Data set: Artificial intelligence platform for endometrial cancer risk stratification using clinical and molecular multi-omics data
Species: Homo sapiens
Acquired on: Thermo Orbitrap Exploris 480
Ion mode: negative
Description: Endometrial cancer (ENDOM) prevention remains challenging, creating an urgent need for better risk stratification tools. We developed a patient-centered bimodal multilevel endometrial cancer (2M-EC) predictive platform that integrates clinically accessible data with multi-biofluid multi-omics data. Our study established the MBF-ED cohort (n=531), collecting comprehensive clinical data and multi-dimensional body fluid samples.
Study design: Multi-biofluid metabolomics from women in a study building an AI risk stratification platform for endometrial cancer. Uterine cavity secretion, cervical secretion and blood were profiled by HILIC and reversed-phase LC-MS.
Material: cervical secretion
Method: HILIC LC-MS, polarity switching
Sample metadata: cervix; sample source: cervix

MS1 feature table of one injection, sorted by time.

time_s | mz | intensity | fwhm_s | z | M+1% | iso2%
171 | 693.335 | 3.1e5 | 5 | - | - | -
171 | 836.674 | 2.7e5 | 18 | - | - | -
171 | 331.480 | 2.5e5 | 7 | - | - | -
171 | 1052.684 | 2.4e5 | 9 | - | - | -
171 | 1052.016 | 4.1e5 | 4 | - | - | -
171 | 695.998 | 2.9e5 | 10 | - | - | -
172 | 87.973 | 1.2e6 | 30 | - | - | -
172 | 511.304 | 5.6e5 | 6 | - | - | -
172 | 355.984 | 3.3e5 | 17 | - | - | -
172 | 942.515 | 3.0e5 | 6 | 2 | 109 | -
172 | 839.504 | 2.6e5 | 10 | - | - | -
173 | 509.289 | 1.1e6 | 6 | - | - | -
173 | 106.981 | 5.8e5 | 2 | - | - | -
173 | 329.483 | 4.0e5 | 15 | - | - | -
173 | 328.484 | 2.9e5 | 10 | - | - | -
173 | 980.679 | 2.6e5 | 13 | - | - | -
173 | 359.077 | 2.6e5 | 7 | - | - | -
173 | 70.946 | 2.2e6 | 5 | - | - | -
173 | 140.976 | 1.9e6 | 30 | - | - | -
173 | 72.943 | 1.6e6 | 30 | - | - | -
173 | 357.222 | 6.3e5 | 5 | - | - | -
173 | 119.035 | 5.3e5 | 15 | - | - | -
173 | 123.949 | 4.2e5 | 20 | - | - | -
173 | 837.006 | 3.4e5 | 13 | - | - | -
173 | 694.667 | 2.9e5 | 9 | - | - | -
174 | 311.140 | 1.3e6 | 6 | 1 | 18 | -
174 | 256.130 | 7.8e5 | 7 | - | - | -
174 | 144.970 | 7.7e5 | 11 | - | - | -
174 | 507.273 | 6.3e5 | 5 | - | - | -
174 | 498.990 | 4.6e5 | 13 | - | - | -
174 | 696.664 | 4.2e5 | 4 | - | - | -
174 | 463.988 | 3.9e5 | 7 | - | - | -
174 | 125.946 | 3.9e5 | 27 | - | - | -
174 | 838.672 | 3.6e5 | 5 | - | - | -
174 | 409.986 | 3.5e5 | 11 | - | - | -
174 | 500.322 | 3.1e5 | 10 | - | - | -
175 | 195.976 | 1.5e6 | 26 | - | - | -
175 | 193.979 | 9.0e5 | 13 | - | - | -
175 | 483.273 | 8.1e5 | 3 | - | - | -
175 | 245.078 | 6.1e5 | 8 | - | - | -
